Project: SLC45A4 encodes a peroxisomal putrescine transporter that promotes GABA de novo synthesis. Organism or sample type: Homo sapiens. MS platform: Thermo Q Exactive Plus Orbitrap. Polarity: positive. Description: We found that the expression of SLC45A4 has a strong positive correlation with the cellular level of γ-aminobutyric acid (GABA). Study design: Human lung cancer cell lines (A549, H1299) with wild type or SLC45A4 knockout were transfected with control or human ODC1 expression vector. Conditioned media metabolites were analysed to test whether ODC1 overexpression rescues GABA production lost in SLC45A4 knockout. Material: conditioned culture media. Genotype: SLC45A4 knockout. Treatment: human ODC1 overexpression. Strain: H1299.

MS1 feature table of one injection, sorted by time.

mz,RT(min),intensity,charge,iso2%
382.139,5.93,1.8e5,-,-
284.164,5.93,1.5e5,-,-
275.047,5.93,1.5e5,-,-
392.172,5.93,1.3e5,-,-
258.065,5.93,1.2e5,-,-
358.208,5.93,1.2e5,-,-
130.142,5.93,1.2e5,-,-
384.264,5.93,1.0e5,-,-
78.119,5.93,9.1e4,-,-
327.133,5.93,7.8e4,-,-
350.149,5.93,7.3e4,-,-
338.048,5.93,7.3e4,-,-
313.155,5.93,7.2e4,-,-
355.173,5.93,6.8e4,-,-
548.365,5.93,6.7e4,-,-
199.999,5.93,6.6e4,-,-
359.056,5.93,6.1e4,-,-
134.118,5.93,5.8e4,-,-
759.266,5.93,5.6e4,-,-
438.380,5.93,5.6e4,-,-
227.139,5.93,5.5e4,-,-
238.165,5.93,5.5e4,-,-
141.066,5.93,5.5e4,-,-
202.144,5.93,4.8e4,-,-
159.113,5.93,4.6e4,-,-
265.177,5.93,2.5e5,-,-
135.177,5.93,2.3e5,-,-
113.108,5.93,1.5e5,-,-
420.280,5.93,1.3e5,-,-
216.028,5.93,1.0e5,-,-
281.064,5.93,8.0e4,-,-
538.119,5.93,7.2e4,-,-
325.197,5.93,6.7e4,-,-
188.128,5.93,5.8e4,-,-
342.239,5.93,5.6e4,-,-
636.417,5.93,5.6e4,-,-
117.066,5.93,5.5e4,-,-
168.102,5.93,5.3e4,-,-
166.098,5.93,5.3e4,-,-
96.056,5.93,5.0e4,-,-
